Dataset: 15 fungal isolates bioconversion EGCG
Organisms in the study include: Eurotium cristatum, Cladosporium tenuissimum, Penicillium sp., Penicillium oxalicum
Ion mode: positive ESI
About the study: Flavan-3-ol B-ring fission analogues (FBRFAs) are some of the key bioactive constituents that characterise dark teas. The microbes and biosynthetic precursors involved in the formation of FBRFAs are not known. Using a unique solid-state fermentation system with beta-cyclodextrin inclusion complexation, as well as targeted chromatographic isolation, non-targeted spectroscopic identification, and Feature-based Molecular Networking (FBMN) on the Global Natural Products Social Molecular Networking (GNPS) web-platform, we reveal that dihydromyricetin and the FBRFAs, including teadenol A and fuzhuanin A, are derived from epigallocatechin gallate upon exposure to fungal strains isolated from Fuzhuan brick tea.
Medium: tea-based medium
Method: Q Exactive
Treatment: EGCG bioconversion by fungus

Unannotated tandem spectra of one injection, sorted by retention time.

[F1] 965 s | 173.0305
150.0146:100 122.0196:75 99.0036:32 132.0039:25 173.0303:9 97.0077:7 104.0088:6 100.1122:6 145.0359:5 80.9930:5 126.9984:4 141.0701:3

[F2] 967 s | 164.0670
100.0245:100 82.0139:44 118.0351:24 140.0989:5

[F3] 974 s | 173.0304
150.0145:100 122.0195:82 99.0035:28 132.0039:20 173.0307:8 104.0087:8 100.1122:6 126.9985:5 80.9931:5 97.0079:5 128.1437:4 145.0356:2 141.0700:2

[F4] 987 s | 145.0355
122.0196:100 97.0079:16 121.9665:14 100.1124:9 145.0356:9 81.0146:7 99.0036:7 78.9973:6 62.9294:5 104.0086:5 90.0200:4 60.9581:3 80.9930:3 60.9870:3

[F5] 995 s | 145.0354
122.0195:100 121.9665:23 97.0079:14 62.9294:11 100.1124:10 145.0354:8 78.9973:6 99.0034:6 81.0145:5 104.0086:4 80.9930:3 90.0200:3 60.9870:3 72.0092:3

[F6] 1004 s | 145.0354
122.0195:100 121.9664:55 62.9294:28 97.0079:17 100.1123:15 81.0144:11 145.0356:9 99.0034:8 104.0085:6 78.9971:6 60.9580:5 90.0198:4 72.0093:3 103.9554:3

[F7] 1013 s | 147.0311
124.0152:100 142.0258:15 123.9647:14 147.0313:12 97.0079:9 64.9276:7 99.0036:4 106.0045:3 78.9971:3 100.9993:2 122.0197:2 119.0858:2

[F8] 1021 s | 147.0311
124.0152:100 123.9647:16 64.9276:13 147.0315:5 142.0257:4 60.9869:3 67.9335:2

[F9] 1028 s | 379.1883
379.1884:100 318.2780:10 55.0640:2 298.1472:2 66.9418:2

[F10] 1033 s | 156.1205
105.0733:100 77.0420:38 133.1046:30 93.0369:12 128.0894:10 87.0626:7 59.0316:5 62.9899:4 156.1200:4 75.0264:4 115.0941:4 81.0004:3 121.0685:2

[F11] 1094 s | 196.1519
91.0576:100 173.1361:86 61.0108:32 73.0470:31 81.0702:19 196.1523:16 105.0734:14 107.0524:12 89.0420:8 62.9901:7 114.0737:7 75.0263:7 79.0210:6 93.0368:5

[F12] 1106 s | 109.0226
86.0066:100 77.0013:32 95.0118:7 88.9525:7 67.0546:6 67.9962:5 109.0227:4 81.0702:4 106.9630:3 70.9420:2

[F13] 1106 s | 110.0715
87.0043:100 77.9990:28 96.0096:9 72.9373:6 90.9479:5 110.0716:3 68.9937:3

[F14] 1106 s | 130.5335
87.0043:100 77.9990:36 113.9640:36 68.9935:6 96.0095:6 72.9373:3 90.9480:3

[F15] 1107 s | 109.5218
87.0043:100 77.9989:30 96.0096:12 74.9977:6 65.9927:6 89.0084:3 82.1168:3

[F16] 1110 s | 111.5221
88.0047:100 89.0019:71 83.0879:49 51.0278:45

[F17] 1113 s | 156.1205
105.0732:100 77.0418:36 133.1047:28 59.0316:17 87.0626:9 115.0943:8 62.9900:6 93.0366:5 75.0261:5 119.0032:4 139.0754:4 98.9182:4

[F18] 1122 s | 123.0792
82.0528:100 123.0805:28 81.0700:9 95.0857:3

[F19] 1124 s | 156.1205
105.0733:100 77.0419:32 133.1044:31 59.0316:14 87.0624:6 115.0947:5 75.0263:4 128.0889:4 54.9319:3 62.9900:3 65.9617:2

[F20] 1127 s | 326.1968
303.1809:100 171.0140:53 153.0042:39 155.0190:20 237.0961:12 221.1021:6 137.0080:6 285.1703:6 62.9495:5 91.8717:5

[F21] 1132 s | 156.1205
105.0733:100 77.0419:32 133.1047:24 59.0316:14 87.0625:12 75.0263:11 93.0368:6 128.0894:4 115.0944:4 66.9573:3 140.0525:3

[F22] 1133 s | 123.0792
82.0528:100 123.0808:16 81.0700:2

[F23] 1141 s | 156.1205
105.0733:100 77.0419:41 133.1042:29 59.0315:21 87.0626:9 93.0368:7 115.0944:4 75.0264:3 128.0894:3

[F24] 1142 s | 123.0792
82.0528:100 123.0799:12

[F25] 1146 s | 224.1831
119.0890:100 200.9724:65 201.1672:51 59.0316:44 155.9751:26 91.0575:25 156.9830:23 77.0420:21 73.0472:20 61.0108:14 75.0263:13 113.9638:13 141.9588:11 96.9377:10

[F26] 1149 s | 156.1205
105.0732:100 77.0419:42 133.1045:29 128.0893:14 93.0368:12 59.0315:10 87.0626:7 115.0943:6 156.1209:5 98.0476:5 62.9900:4 75.0263:4 100.0579:3 81.0005:3

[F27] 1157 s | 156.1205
105.0733:100 77.0419:39 133.1046:28 128.0893:12 93.0369:10 59.0316:10 87.0626:7 115.0944:5 98.0476:5 156.1213:4 75.0263:4 62.9900:3 81.0004:3 139.0744:3

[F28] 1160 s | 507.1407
507.1408:100 123.0242:44 123.0348:12 499.3260:7 224.0505:7 161.0745:6 93.0535:6 278.2476:5 66.0121:5 230.8290:5

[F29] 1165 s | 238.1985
133.1045:100 215.1828:45 59.0316:41 91.0576:32 73.0470:26 77.0419:23 238.1991:12 115.0937:7 75.0264:7 61.0108:6

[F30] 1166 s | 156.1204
105.0733:100 133.1046:31 77.0419:26 59.0316:12 87.0627:8 75.0263:4 93.0369:4 98.0474:3 139.0740:3 115.0939:2 110.0956:2

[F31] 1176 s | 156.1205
105.0732:100 77.0419:32 133.1047:30 59.0316:16 98.0477:13 87.0626:11 139.0742:7 75.0263:6 110.0715:4 93.0369:3 75.0078:3 66.0171:2

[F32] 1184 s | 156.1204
105.0732:100 133.1046:28 77.0419:26 59.0316:11 87.0626:6 75.0265:5 139.0745:4 93.0373:3 128.0890:3

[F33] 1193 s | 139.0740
98.0476:100 57.0214:52 122.0711:8 56.9425:8 139.0745:7 98.0708:7 112.9935:5 51.0494:5

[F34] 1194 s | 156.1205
105.0733:100 77.0419:37 133.1046:27 93.0369:12 98.0477:12 128.0894:10 139.0743:9 59.0315:8 87.0625:7 156.1223:5 115.0946:5 110.0716:4 62.9901:4 100.0578:3

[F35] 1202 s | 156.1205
105.0732:100 77.0419:38 133.1043:27 59.0316:22 87.0625:7 75.0262:7 93.0370:6 72.0798:3

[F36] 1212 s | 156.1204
105.0733:100 77.0419:34 133.1047:29 59.0316:24 98.0476:18 110.0717:7 139.0745:6 87.0626:5 93.0366:4 65.9082:4 94.9239:4 88.9841:3

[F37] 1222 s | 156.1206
105.0734:100 77.0418:31 133.1049:23 59.0316:19 139.0750:11 98.0475:8 110.0717:7 128.0895:4 64.9589:4 104.9975:3 93.0369:3 98.0412:3

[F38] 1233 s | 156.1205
105.0733:100 77.0420:34 98.0478:27 133.1046:27 59.0316:17 139.0741:9 87.0628:8 57.0214:5 93.0369:5 151.9284:4 110.0711:4 79.0840:3 58.0434:3

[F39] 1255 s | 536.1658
299.0620:100 536.1667:67 73.0470:48 91.0576:46 503.1087:42 167.0557:40 519.1397:32 415.0390:28 149.0454:27 266.9996:23 283.0307:21 281.0511:14 344.9768:12 359.0282:10

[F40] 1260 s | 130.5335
87.0043:100 113.9640:35 77.9989:33 68.9935:4 90.9479:4 96.0096:4 72.9372:4 108.9586:2

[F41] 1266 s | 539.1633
539.1644:100 91.0576:44 506.1085:44 301.0595:43 73.0471:41 522.1387:40 302.0593:34 300.0627:32 418.0350:28 299.0620:22 167.0558:19 285.0281:13 347.9736:8 268.9971:8

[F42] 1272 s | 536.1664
299.0622:100 73.0470:84 536.1670:75 91.0577:52 149.0453:39 503.1064:39 519.1386:35 283.0308:31 415.0376:31 167.0557:29 267.0011:28 225.0432:23 344.9778:19 281.0518:18

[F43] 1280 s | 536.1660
299.0622:100 536.1667:78 73.0470:57 503.1083:38 519.1371:30 415.0358:29 149.0454:26 91.0578:25 283.0303:19 167.0559:19 281.0528:17 267.0006:17 225.0437:16 359.0257:11

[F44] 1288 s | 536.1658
299.0623:100 536.1674:58 73.0471:58 503.1081:40 91.0576:39 519.1424:34 415.0379:32 283.0307:30 167.0558:28 149.0452:26 266.9994:22 344.9777:16 281.0515:14 225.0435:13

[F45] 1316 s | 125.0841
125.0829:100 84.0447:80 83.0604:21 82.0651:11

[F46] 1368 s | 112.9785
90.0010:100 99.0063:41 71.9524:16 80.9955:11 61.9285:3 80.9653:2 59.8878:2 80.8824:2

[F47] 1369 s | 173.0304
150.0145:100 122.0195:69 132.0039:31 99.0035:25 104.0087:19 80.9928:14 60.9868:4 78.9973:4 108.9878:4 173.0305:3 126.9985:2

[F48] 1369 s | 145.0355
121.9664:100 62.9294:48 122.0195:44 103.9557:8 60.9869:5 81.0145:5 104.0086:4 78.9973:4 131.9620:3 80.9400:3 97.0079:3 80.9929:3 72.0093:2 145.0354:2

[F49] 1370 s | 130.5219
87.0043:100 77.9990:34 113.9639:33 85.0070:9 126.9722:5 96.0095:4 67.9352:4 72.9373:4 68.9935:3 90.9478:3 108.9586:2

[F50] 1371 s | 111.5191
88.0045:100 89.0022:95 98.0075:35 97.0097:35 100.0116:23 67.9902:9 78.9990:8 91.0060:8 79.9968:5 106.9342:4 59.9225:3

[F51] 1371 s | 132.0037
88.0045:100 89.0022:39 115.9644:37 97.0098:33 78.9991:17 100.0147:16 98.0075:14 117.9596:13 122.0199:10 116.9720:9 99.0034:6 79.9968:5 57.9352:4 118.9677:4

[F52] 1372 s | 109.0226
86.0066:100 77.0013:29 95.0120:7 88.9525:5 70.9419:3 106.9631:3 67.9961:3

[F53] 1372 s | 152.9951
89.0022:100 117.9597:26 98.0077:25 70.9421:21 79.9968:19 111.9687:19 135.9708:15 112.0181:9 118.9677:6 140.9762:6 70.9916:5 88.9526:5 129.9790:5

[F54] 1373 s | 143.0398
79.0181:100 70.0128:45 56.9653:31 88.0234:14 61.0075:8 120.0239:4 102.0340:3 97.0079:2

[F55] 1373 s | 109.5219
87.0043:100 77.9990:29 74.9979:6 90.9479:5 96.0095:4 68.9935:4 86.0067:4 72.9372:3 98.0137:3 65.9925:3

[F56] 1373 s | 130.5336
87.0043:100 77.9990:40 113.9640:36 68.9936:4 72.9373:4 90.9480:3 96.0096:3 85.0071:2 108.9583:2

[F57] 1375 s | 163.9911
100.0246:100 82.0140:51 140.9720:22 118.0352:21 113.9639:14 123.0404:5 58.9983:4 81.9359:3 96.0048:3 102.0539:3

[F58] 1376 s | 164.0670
100.0246:100 82.0140:51 118.0351:22 140.9726:12 113.9637:5 58.9983:3 81.9357:3 107.0099:2 131.9754:2

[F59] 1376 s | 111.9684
89.0021:100 98.0074:29 79.9968:7 70.9420:3 88.9524:3

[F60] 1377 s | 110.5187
87.0043:100 77.9990:22 72.9373:10 88.0043:10 90.9479:10 99.0135:8 96.0096:8 108.9585:6 68.9938:3

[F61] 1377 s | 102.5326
56.9653:100 79.0180:22 68.0118:21 59.0068:8 70.0128:8 88.0233:6 68.9517:3

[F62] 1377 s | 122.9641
56.9653:100 79.0181:97 70.0128:32 88.0234:29 100.0245:16 68.0117:13 59.0067:8 82.0139:6 61.0077:5 118.0349:5 68.0087:2

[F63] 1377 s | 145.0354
122.0195:100 121.9664:46 62.9294:22 78.9972:9 104.0089:8 60.9869:8 97.0080:6 80.9929:5 103.9556:5 99.0035:4 145.0358:4 81.0145:3

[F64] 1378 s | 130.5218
87.0042:100 77.9990:40 113.9639:34 68.9935:4 72.9373:4 90.9479:3 96.0095:3

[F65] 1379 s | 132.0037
88.0045:100 89.0022:53 115.9642:39 97.0096:31 100.0146:22 72.9374:18 122.0194:18 117.9597:16 98.0075:14 99.0035:12 90.9478:8 116.9680:4 78.9990:4 60.9869:4

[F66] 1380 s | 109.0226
86.0066:100 77.0013:25 95.0119:7 88.9526:6 70.9419:4 106.9630:3 67.9962:2

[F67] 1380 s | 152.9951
70.9420:100 89.0022:97 111.9686:84 98.0077:32 88.9526:28 117.9594:28 70.9581:28 129.9791:19 79.9969:19 135.9709:14 130.0169:8 140.9759:7 118.9678:5 146.0587:3

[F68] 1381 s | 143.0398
79.0181:100 70.0128:41 56.9653:34 88.0234:26 120.0238:8 61.0076:6 78.9974:2

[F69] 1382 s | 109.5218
87.0043:100 77.9990:27 96.0096:7 90.9478:6 72.9373:5 68.9934:4 74.9979:4 86.0066:2

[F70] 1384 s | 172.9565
150.0146:100 122.0195:69 90.9035:44 132.0038:34 149.9406:32 99.0035:28 131.9301:24 80.9929:16 104.0090:15 108.9140:7 149.9802:5 130.9668:4 148.9773:3 131.9678:3

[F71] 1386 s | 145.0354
122.0196:100 121.9665:11 78.9973:11 104.0088:9 60.9869:8 97.0079:6 62.9294:6 80.9928:5 99.0037:5 81.0145:3 145.0356:3

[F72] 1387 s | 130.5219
87.0043:100 77.9990:35 113.9640:34 96.0096:5 68.9935:3 72.9373:3 90.9479:3

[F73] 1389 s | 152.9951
89.0022:100 111.9686:44 98.0075:42 88.9526:36 70.9420:32 117.9596:26 70.9581:25 129.9791:21 88.9687:21 112.0181:18 111.9847:17 79.9967:15 135.9700:11 130.0168:10

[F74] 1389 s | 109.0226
86.0066:100 77.0012:32 95.0119:9 70.9419:3 88.9526:3

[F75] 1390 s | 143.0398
79.0181:100 70.0128:46 56.9653:36 88.0234:28 61.0075:7 120.0238:5

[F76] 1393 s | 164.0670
100.0246:100 82.0140:46 118.0350:22 98.0857:4 83.0764:3

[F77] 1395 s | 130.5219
87.0043:100 113.9640:33 77.9990:32 96.0095:6 72.9373:5 68.9936:4 85.0072:4 90.9479:4 126.9724:3

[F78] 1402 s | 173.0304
150.0145:100 122.0195:77 99.0035:30 132.0038:22 173.0306:9 80.9928:7 97.0077:6 104.0089:6 145.0355:5 149.9793:4 126.9984:4 148.9774:3 78.9973:3 107.9508:3

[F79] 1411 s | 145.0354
122.0195:100 121.9665:21 62.9295:13 97.0078:11 81.0146:9 78.9973:9 99.0034:6 104.0090:6 60.9869:6 80.9929:4 145.0350:4 90.0198:3

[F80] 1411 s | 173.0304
150.0146:100 122.0197:83 132.0041:37 99.0037:33 104.0090:20 80.9930:16 78.9975:5

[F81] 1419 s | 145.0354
122.0195:100 121.9664:21 81.0146:10 97.0078:10 62.9295:9 78.9973:8 145.0355:6 99.0036:6 104.0086:5 60.9869:5 80.9929:4 90.0197:3 60.9581:3 72.0093:3

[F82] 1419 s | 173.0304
150.0146:100 122.0196:61 132.0037:27 99.0035:20 104.0089:17 80.9929:13 60.9869:4 78.9973:3 92.9746:2 64.8996:2

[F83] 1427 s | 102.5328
56.9652:100 79.0180:29 59.0068:15 68.0120:14 70.0128:13 88.0231:4 77.0174:4 68.0086:3 100.9284:3 51.9411:3

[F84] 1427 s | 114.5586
71.0294:100 62.0242:16 80.0346:11 82.0141:2 58.9982:2 100.0246:2

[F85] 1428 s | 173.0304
150.0145:100 122.0195:65 132.0039:31 99.0035:23 80.9929:13 104.0089:12 108.9878:4 78.9972:3 60.9868:3

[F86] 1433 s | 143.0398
79.0181:100 70.0128:65 56.9653:30 61.0076:10 88.0233:4 102.0340:4

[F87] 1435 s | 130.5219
87.0043:100 85.0071:43 113.9639:30 77.9989:29 126.9722:17 67.9353:12 108.0230:8 76.0017:7 96.0096:5 68.9939:5 110.0202:4 94.0123:4 90.9478:4 72.9374:3

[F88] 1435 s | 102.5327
56.9653:100 79.0180:24 68.0118:21 70.0128:11 59.0068:5 77.0170:5 88.0235:4 50.0016:4

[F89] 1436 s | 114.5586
71.0294:100 62.0242:16 80.0346:10 82.0140:2 100.0247:2

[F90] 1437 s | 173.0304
150.0145:100 122.0196:78 99.0035:24 132.0040:22 104.0088:11 80.9929:10 173.0308:5 78.9973:4 60.9869:3 97.0079:3 145.0355:3 126.9987:3 108.9881:3

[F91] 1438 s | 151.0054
128.0196:100 100.0245:50 86.9930:45 68.9523:40 82.0141:33 68.9825:33 110.0086:24 105.0036:18 118.0354:7 146.0306:6
